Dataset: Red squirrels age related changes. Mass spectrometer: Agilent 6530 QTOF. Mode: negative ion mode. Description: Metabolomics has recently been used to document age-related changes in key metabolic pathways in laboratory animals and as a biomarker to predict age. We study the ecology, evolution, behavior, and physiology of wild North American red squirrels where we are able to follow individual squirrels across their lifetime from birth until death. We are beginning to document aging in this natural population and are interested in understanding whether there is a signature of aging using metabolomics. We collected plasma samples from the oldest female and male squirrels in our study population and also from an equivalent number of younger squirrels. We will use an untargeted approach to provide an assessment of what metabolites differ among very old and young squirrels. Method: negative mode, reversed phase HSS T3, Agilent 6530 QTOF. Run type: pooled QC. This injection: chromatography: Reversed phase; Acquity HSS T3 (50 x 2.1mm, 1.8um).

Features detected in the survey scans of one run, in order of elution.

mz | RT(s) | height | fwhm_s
866.551 | 1461 | 1.4e3 | 5
698.912 | 1462 | 1.5e3 | 16
704.520 | 1462 | 1.6e3 | 5
912.509 | 1463 | 1.9e3 | 13
720.504 | 1463 | 1.6e3 | 5
148.931 | 1463 | 1.6e3 | 12
102.936 | 1464 | 1.6e3 | 6
708.499 | 1465 | 5.6e3 | 4
772.535 | 1467 | 3.7e3 | 2
862.441 | 1468 | 1.6e3 | 3
684.498 | 1468 | 1.3e3 | 4
752.527 | 1469 | 1.6e3 | 5
609.397 | 1469 | 1.6e3 | 3
782.497 | 1469 | 1.5e3 | 4
814.561 | 1470 | 7.6e3 | 4
572.482 | 1470 | 7.3e3 | 4
726.509 | 1470 | 5.2e3 | 4
888.510 | 1470 | 2.1e3 | 6
817.550 | 1470 | 1.2e3 | 3
706.540 | 1470 | 1.8e3 | 4
860.521 | 1470 | 1.5e3 | 4
173.927 | 1471 | 8.3e3 | 27
836.581 | 1471 | 3.4e3 | 4
788.975 | 1471 | 2.5e3 | 12
439.415 | 1471 | 1.8e3 | 3
218.953 | 1471 | 1.5e3 | 10
102.941 | 1471 | 1.4e3 | 5
710.513 | 1471 | 3.4e3 | 5
938.528 | 1471 | 1.8e3 | 5
711.514 | 1471 | 1.4e3 | 11
920.564 | 1472 | 8.4e3 | 4
353.343 | 1472 | 3.7e3 | 4
482.271 | 1472 | 1.3e3 | 4
790.552 | 1472 | 4.9e3 | 5
776.527 | 1473 | 3.5e3 | 4
912.457 | 1473 | 1.8e3 | 4
833.516 | 1473 | 1.4e3 | 3
786.565 | 1476 | 1.3e3 | 6
820.547 | 1476 | 7.0e3 | 12
964.550 | 1478 | 1.9e3 | 5
147.927 | 1478 | 1.4e3 | 12
558.302 | 1478 | 1.2e3 | 3
864.576 | 1478 | 3.9e3 | 6
526.275 | 1479 | 4.2e3 | 3
134.865 | 1479 | 2.5e3 | 35
473.399 | 1480 | 4.4e3 | 3
915.526 | 1480 | 1.3e3 | 6
421.227 | 1480 | 8.4e3 | 6
131.945 | 1480 | 8.3e3 | 7
793.553 | 1480 | 3.8e3 | 4
98.939 | 1480 | 3.3e3 | 6
834.563 | 1480 | 3.3e3 | 3
598.497 | 1480 | 3.2e3 | 3
806.558 | 1480 | 2.2e3 | 5
744.542 | 1480 | 1.9e3 | 4
890.456 | 1480 | 1.5e3 | 6
902.590 | 1480 | 1.5e3 | 7
519.407 | 1480 | 1.4e3 | 5
782.561 | 1480 | 1.3e3 | 5
180.972 | 1480 | 1.3e3 | 28
894.451 | 1480 | 1.3e3 | 4
808.517 | 1481 | 7.3e3 | 4
146.925 | 1481 | 7.1e3 | 5
192.928 | 1481 | 6.6e3 | 5
339.200 | 1481 | 6.2e3 | 7
255.233 | 1481 | 4.1e3 | 4
798.599 | 1481 | 3.9e3 | 4
102.935 | 1481 | 3.6e3 | 6
714.513 | 1481 | 3.1e3 | 5
148.929 | 1481 | 3.1e3 | 4
337.207 | 1481 | 3.0e3 | 5
179.056 | 1481 | 2.8e3 | 5
920.564 | 1481 | 2.8e3 | 5
488.280 | 1481 | 2.4e3 | 6
194.924 | 1481 | 2.3e3 | 5
739.507 | 1481 | 1.9e3 | 3
911.565 | 1481 | 1.7e3 | 6
912.552 | 1481 | 1.4e3 | 8
377.271 | 1481 | 1.4e3 | 5
281.247 | 1481 | 1.3e3 | 6
571.290 | 1481 | 1.3e3 | 5
483.274 | 1481 | 9.0e3 | 5
557.458 | 1481 | 5.9e3 | 4
843.571 | 1481 | 5.1e3 | 4
621.304 | 1481 | 4.2e3 | 4
755.542 | 1481 | 4.0e3 | 5
110.976 | 1481 | 3.8e3 | 5
789.553 | 1481 | 3.7e3 | 4
625.447 | 1481 | 3.5e3 | 4
788.531 | 1481 | 3.1e3 | 5
293.178 | 1481 | 2.6e3 | 5
756.557 | 1481 | 2.5e3 | 5
800.560 | 1481 | 2.3e3 | 4
863.569 | 1481 | 2.1e3 | 4
447.252 | 1481 | 2.1e3 | 6
691.534 | 1481 | 2.0e3 | 7
507.275 | 1481 | 1.9e3 | 6
431.192 | 1481 | 1.9e3 | 4
142.929 | 1481 | 1.7e3 | 6
674.516 | 1481 | 1.6e3 | 4
705.548 | 1481 | 1.5e3 | 7
822.548 | 1481 | 1.4e3 | 13
736.527 | 1482 | 8.2e3 | 5
119.036 | 1482 | 5.8e3 | 12
647.446 | 1482 | 4.7e3 | 4
283.263 | 1482 | 3.6e3 | 4
132.935 | 1482 | 2.9e3 | 4
912.460 | 1482 | 2.9e3 | 4
307.194 | 1482 | 2.6e3 | 7
323.220 | 1482 | 2.2e3 | 5
190.928 | 1482 | 2.0e3 | 5
530.271 | 1482 | 1.9e3 | 5
916.617 | 1482 | 1.8e3 | 5
705.388 | 1482 | 1.7e3 | 3
134.893 | 1482 | 4.3e3 | 7
760.529 | 1482 | 4.2e3 | 5
871.447 | 1482 | 2.9e3 | 4
868.560 | 1482 | 2.8e3 | 4
478.296 | 1482 | 2.7e3 | 5
391.288 | 1482 | 2.0e3 | 10
351.250 | 1482 | 1.9e3 | 4
362.236 | 1482 | 1.9e3 | 6
225.063 | 1482 | 1.4e3 | 5
509.288 | 1482 | 1.4e3 | 5
591.462 | 1482 | 1.4e3 | 3
531.273 | 1482 | 1.3e3 | 5
654.564 | 1482 | 1.2e3 | 5
870.455 | 1483 | 5.5e3 | 3
145.925 | 1483 | 4.4e3 | 7
562.297 | 1483 | 4.2e3 | 6
872.448 | 1483 | 3.2e3 | 4
221.947 | 1483 | 2.8e3 | 7
504.252 | 1483 | 2.7e3 | 5
478.292 | 1483 | 2.6e3 | 7
132.868 | 1483 | 2.4e3 | 35
763.565 | 1483 | 2.1e3 | 5
115.921 | 1483 | 1.7e3 | 7
132.937 | 1483 | 3.6e3 | 8
128.950 | 1483 | 3.6e3 | 7
512.282 | 1483 | 2.7e3 | 6
836.578 | 1483 | 2.4e3 | 6
566.251 | 1483 | 2.0e3 | 6
690.509 | 1483 | 1.9e3 | 3
906.595 | 1483 | 1.9e3 | 5
946.578 | 1483 | 1.4e3 | 4
576.275 | 1483 | 1.3e3 | 5
851.625 | 1483 | 1.2e3 | 4
489.288 | 1483 | 1.2e3 | 4
738.625 | 1484 | 8.7e3 | 5
908.576 | 1484 | 3.4e3 | 4
552.268 | 1484 | 1.9e3 | 6
846.554 | 1485 | 3.8e3 | 5
618.522 | 1485 | 1.8e3 | 4
922.577 | 1485 | 3.5e3 | 4
786.568 | 1485 | 2.1e3 | 6
845.565 | 1485 | 1.8e3 | 13
884.564 | 1486 | 5.0e3 | 4
159.947 | 1486 | 1.6e3 | 19
806.550 | 1486 | 5.7e3 | 4
769.548 | 1486 | 1.5e3 | 6
174.955 | 1487 | 4.4e3 | 32
102.942 | 1487 | 1.3e3 | 5
596.526 | 1489 | 7.2e3 | 4
710.513 | 1489 | 4.1e3 | 4
914.524 | 1489 | 2.1e3 | 8
737.532 | 1489 | 1.9e3 | 5
821.552 | 1489 | 3.1e3 | 5
809.522 | 1490 | 1.4e3 | 4
802.594 | 1490 | 3.1e3 | 4
801.612 | 1491 | 5.4e3 | 4
712.529 | 1491 | 5.1e3 | 5
713.541 | 1491 | 2.9e3 | 5
147.927 | 1491 | 1.8e3 | 19
803.582 | 1491 | 1.3e3 | 9
862.577 | 1492 | 3.1e3 | 4
128.953 | 1492 | 1.4e3 | 5
788.581 | 1493 | 6.9e3 | 6
778.549 | 1493 | 2.4e3 | 5
744.555 | 1493 | 1.5e3 | 5
890.522 | 1494 | 2.7e3 | 7
515.289 | 1495 | 5.8e3 | 5
726.535 | 1495 | 5.0e3 | 7
837.646 | 1495 | 2.7e3 | 3
470.287 | 1495 | 1.7e3 | 3
516.291 | 1495 | 1.7e3 | 4
497.297 | 1496 | 4.3e3 | 5
467.283 | 1496 | 1.8e3 | 4
863.555 | 1496 | 1.3e3 | 3
540.312 | 1496 | 5.2e3 | 3
824.581 | 1496 | 2.3e3 | 5
940.547 | 1496 | 2.3e3 | 5
802.566 | 1496 | 1.6e3 | 6
554.291 | 1496 | 1.5e3 | 3
934.533 | 1496 | 1.3e3 | 7
777.604 | 1497 | 1.6e3 | 4
798.548 | 1497 | 1.9e3 | 8
231.931 | 1498 | 2.7e3 | 8
362.946 | 1498 | 1.5e3 | 9
827.622 | 1498 | 1.4e3 | 4
218.954 | 1498 | 2.4e3 | 7
203.971 | 1498 | 2.0e3 | 7
936.551 | 1498 | 1.3e3 | 5
868.563 | 1499 | 8.5e3 | 4
906.585 | 1499 | 2.9e3 | 5
163.897 | 1499 | 2.1e3 | 8
964.537 | 1499 | 2.0e3 | 5
119.909 | 1499 | 1.5e3 | 7
134.888 | 1499 | 1.5e3 | 4
836.581 | 1499 | 1.4e3 | 4
818.553 | 1500 | 2.1e3 | 4
339.200 | 1500 | 6.7e3 | 11
882.601 | 1500 | 1.6e3 | 5
859.534 | 1500 | 1.4e3 | 4
115.956 | 1500 | 1.3e3 | 9
814.598 | 1501 | 8.0e3 | 4
898.579 | 1501 | 5.8e3 | 3
789.611 | 1501 | 5.4e3 | 4
842.592 | 1501 | 4.2e3 | 10
672.578 | 1501 | 1.9e3 | 5
820.564 | 1501 | 6.1e3 | 4
599.486 | 1501 | 1.7e3 | 3
866.592 | 1501 | 1.4e3 | 5
922.579 | 1502 | 5.7e3 | 4
712.529 | 1502 | 8.7e3 | 4
649.461 | 1502 | 2.5e3 | 4
780.555 | 1503 | 1.7e3 | 6
903.601 | 1503 | 1.5e3 | 3
904.601 | 1503 | 1.5e3 | 6
941.542 | 1503 | 1.4e3 | 6
778.543 | 1503 | 2.5e3 | 4
754.544 | 1504 | 2.0e3 | 7
804.558 | 1505 | 2.2e3 | 5
914.473 | 1505 | 1.5e3 | 6
762.544 | 1507 | 8.1e3 | 5
818.574 | 1507 | 1.3e3 | 6
816.559 | 1508 | 1.7e3 | 5
712.529 | 1509 | 7.2e3 | 5
642.569 | 1509 | 1.6e3 | 10
714.543 | 1510 | 6.4e3 | 4
917.540 | 1511 | 2.2e3 | 14
842.466 | 1511 | 1.4e3 | 3
780.555 | 1511 | 2.9e3 | 5
600.513 | 1512 | 6.9e3 | 5
810.530 | 1512 | 3.0e3 | 5
842.589 | 1513 | 2.4e3 | 5
916.539 | 1513 | 3.3e3 | 14
844.578 | 1513 | 3.1e3 | 2
794.565 | 1513 | 2.8e3 | 7
922.579 | 1513 | 2.5e3 | 8
870.581 | 1514 | 1.6e3 | 7
826.587 | 1514 | 1.5e3 | 7
960.551 | 1514 | 1.3e3 | 11
792.552 | 1514 | 6.8e3 | 5
764.575 | 1514 | 2.0e3 | 7
948.593 | 1514 | 1.9e3 | 4
415.225 | 1514 | 1.5e3 | 16
159.948 | 1515 | 2.3e3 | 9
966.563 | 1515 | 3.0e3 | 10
889.558 | 1516 | 1.5e3 | 11
756.555 | 1516 | 1.4e3 | 6
890.546 | 1516 | 1.3e3 | 7
812.575 | 1516 | 1.3e3 | 6
115.956 | 1516 | 1.7e3 | 68
102.942 | 1516 | 1.6e3 | 8
788.581 | 1516 | 1.4e3 | 6
226.978 | 1516 | 1.4e3 | 184
769.557 | 1517 | 2.6e3 | 6
858.615 | 1517 | 8.0e3 | 7
700.528 | 1517 | 4.6e3 | 5
886.574 | 1517 | 3.9e3 | 7
802.586 | 1517 | 2.2e3 | 8
730.540 | 1517 | 1.8e3 | 4
231.931 | 1518 | 3.5e3 | 31
808.564 | 1518 | 3.0e3 | 5
714.545 | 1518 | 2.7e3 | 5
362.947 | 1518 | 2.8e3 | 10
888.557 | 1518 | 2.4e3 | 11
926.601 | 1518 | 1.4e3 | 4
864.608 | 1519 | 2.8e3 | 5
348.952 | 1519 | 1.7e3 | 7
804.577 | 1520 | 2.8e3 | 6
882.595 | 1520 | 2.7e3 | 6
863.597 | 1520 | 2.1e3 | 3
153.868 | 1520 | 1.3e3 | 6
121.905 | 1521 | 1.7e3 | 8
794.535 | 1521 | 4.5e3 | 4
840.610 | 1521 | 2.8e3 | 11
698.594 | 1521 | 1.9e3 | 6
688.567 | 1521 | 1.5e3 | 4
115.920 | 1521 | 1.5e3 | 28
164.919 | 1521 | 1.4e3 | 6
826.473 | 1521 | 1.3e3 | 4
155.865 | 1521 | 1.3e3 | 5
936.592 | 1522 | 2.4e3 | 4
842.539 | 1522 | 3.9e3 | 5
926.593 | 1522 | 2.4e3 | 15
509.289 | 1522 | 1.8e3 | 17
381.373 | 1523 | 1.6e3 | 4
180.973 | 1523 | 1.3e3 | 32
992.580 | 1523 | 2.5e3 | 17
892.608 | 1523 | 1.4e3 | 4
780.564 | 1524 | 2.7e3 | 5
915.569 | 1524 | 1.4e3 | 22
675.476 | 1524 | 2.7e3 | 5
715.577 | 1524 | 2.3e3 | 4
685.505 | 1525 | 4.2e3 | 4
871.606 | 1525 | 3.5e3 | 7
795.585 | 1525 | 1.8e3 | 5
85.947 | 1525 | 1.5e3 | 39
134.865 | 1526 | 1.5e3 | 4
861.566 | 1526 | 1.4e3 | 14
948.595 | 1526 | 3.7e3 | 5
702.545 | 1526 | 3.4e3 | 5
872.594 | 1526 | 2.4e3 | 4
636.557 | 1527 | 5.9e3 | 5
870.585 | 1527 | 3.5e3 | 5
756.554 | 1527 | 2.7e3 | 5
626.530 | 1527 | 1.9e3 | 4
171.944 | 1527 | 1.5e3 | 14
762.545 | 1527 | 1.4e3 | 5
912.593 | 1527 | 1.3e3 | 6
838.597 | 1527 | 6.7e3 | 5
159.948 | 1527 | 2.3e3 | 6
102.939 | 1527 | 2.0e3 | 4
796.588 | 1527 | 1.4e3 | 5
661.503 | 1528 | 5.5e3 | 6
651.476 | 1529 | 6.0e3 | 6
859.613 | 1529 | 3.7e3 | 8
850.470 | 1529 | 2.3e3 | 6
993.581 | 1529 | 1.3e3 | 23
942.554 | 1530 | 3.4e3 | 12
849.579 | 1530 | 2.1e3 | 12
818.534 | 1530 | 7.2e3 | 6
914.568 | 1530 | 2.2e3 | 18
612.557 | 1531 | 2.1e3 | 5
820.555 | 1531 | 1.3e3 | 6
796.564 | 1532 | 2.5e3 | 7
936.592 | 1532 | 2.1e3 | 6
864.608 | 1532 | 3.2e3 | 6
874.578 | 1532 | 3.0e3 | 6
814.598 | 1533 | 2.5e3 | 7
340.203 | 1533 | 1.8e3 | 73
876.488 | 1533 | 1.2e3 | 3
742.531 | 1535 | 8.0e3 | 5
794.536 | 1535 | 5.8e3 | 5
912.593 | 1535 | 6.5e3 | 6
834.580 | 1535 | 4.6e3 | 5
930.542 | 1535 | 1.9e3 | 6
862.530 | 1535 | 1.8e3 | 5
826.477 | 1535 | 1.5e3 | 4
756.557 | 1535 | 1.2e3 | 6
902.567 | 1536 | 1.9e3 | 6
155.866 | 1536 | 1.5e3 | 9
339.200 | 1536 | 7.0e3 | 72
980.578 | 1536 | 2.1e3 | 6
866.627 | 1536 | 1.5e3 | 4
597.305 | 1537 | 1.8e3 | 11
916.549 | 1537 | 1.3e3 | 6
173.958 | 1537 | 4.7e3 | 5
992.573 | 1537 | 1.8e3 | 6
164.915 | 1537 | 1.3e3 | 5
153.869 | 1538 | 2.0e3 | 11
102.944 | 1538 | 1.7e3 | 13
926.569 | 1539 | 2.4e3 | 2
898.578 | 1539 | 2.4e3 | 5
976.585 | 1539 | 2.1e3 | 4
207.923 | 1539 | 1.7e3 | 9
164.922 | 1539 | 1.3e3 | 19
171.944 | 1539 | 1.3e3 | 5
710.503 | 1539 | 1.3e3 | 5
908.602 | 1539 | 6.8e3 | 4
614.529 | 1540 | 5.1e3 | 6
651.476 | 1540 | 3.5e3 | 6
888.542 | 1540 | 1.8e3 | 5
624.557 | 1540 | 5.6e3 | 5
661.506 | 1540 | 2.0e3 | 6
820.551 | 1541 | 6.5e3 | 5
829.644 | 1541 | 2.8e3 | 6
103.937 | 1541 | 1.3e3 | 9
788.559 | 1542 | 1.5e3 | 5
891.571 | 1542 | 1.4e3 | 5
852.486 | 1542 | 2.5e3 | 5
885.581 | 1543 | 1.6e3 | 11
509.288 | 1543 | 1.4e3 | 13
802.575 | 1543 | 1.4e3 | 4
824.579 | 1543 | 6.1e3 | 9
919.558 | 1544 | 2.9e3 | 10
147.927 | 1544 | 2.1e3 | 9
823.582 | 1545 | 7.1e3 | 9
794.567 | 1545 | 2.4e3 | 5
882.622 | 1545 | 5.3e3 | 9
918.554 | 1545 | 4.4e3 | 11
884.610 | 1546 | 2.9e3 | 10
904.543 | 1546 | 1.5e3 | 13
828.489 | 1546 | 2.6e3 | 5
812.538 | 1546 | 1.8e3 | 6
164.919 | 1546 | 1.3e3 | 6
883.625 | 1547 | 3.2e3 | 9
890.565 | 1547 | 2.6e3 | 17
885.597 | 1547 | 1.7e3 | 4
